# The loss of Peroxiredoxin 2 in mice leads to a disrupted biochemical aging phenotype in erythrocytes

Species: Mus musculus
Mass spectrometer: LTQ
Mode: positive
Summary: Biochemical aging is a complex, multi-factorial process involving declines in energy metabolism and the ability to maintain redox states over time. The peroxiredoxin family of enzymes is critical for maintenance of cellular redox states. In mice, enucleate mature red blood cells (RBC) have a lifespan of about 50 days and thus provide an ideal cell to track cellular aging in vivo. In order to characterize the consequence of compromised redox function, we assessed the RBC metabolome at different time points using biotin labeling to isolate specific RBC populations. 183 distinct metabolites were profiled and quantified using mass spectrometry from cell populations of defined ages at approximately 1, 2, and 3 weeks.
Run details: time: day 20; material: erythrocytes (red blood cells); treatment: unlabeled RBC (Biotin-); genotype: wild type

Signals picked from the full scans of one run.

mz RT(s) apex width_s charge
247.2 342 2.0e4 3 -
495.5 342 2.0e4 2 -
789.7 342 2.0e4 2 -
638.6 342 1.7e4 3 -
260.2 342 1.6e4 10 -
878.7 342 1.6e4 3 -
715.2 342 1.3e4 5 -
668.3 342 1.3e4 4 -
249.2 342 1.2e4 3 -
719.4 342 1.2e4 4 -
563.4 342 8.0e4 2 -
768.5 342 6.7e4 5 1
564.4 342 4.8e4 2 1
774.3 342 4.0e4 2 -
842.4 342 3.0e4 4 1
905.4 342 2.5e4 6 -
644.6 342 2.4e4 7 -
374.1 342 2.3e4 3 -
698.4 342 2.3e4 2 -
662.4 342 2.2e4 6 -
665.7 342 1.8e4 10 -
761.4 342 1.8e4 3 -
424.4 342 1.7e4 3 -
632.4 342 1.6e4 3 -
226.1 342 1.5e4 4 -
561.3 342 1.5e4 4 -
852.0 342 1.4e4 5 -
600.4 342 1.4e4 10 -
766.4 342 5.7e4 4 -
722.6 342 5.0e4 4 -
676.6 342 5.0e4 2 1
670.7 342 4.2e4 5 -
925.9 342 3.0e4 3 1
341.3 342 3.0e4 3 -
270.3 342 2.2e4 11 -
666.5 342 1.5e4 6 -
835.8 343 7.4e4 3 -
346.2 343 5.9e4 2 -
721.7 343 5.5e4 4 -
860.6 343 4.3e4 4 -
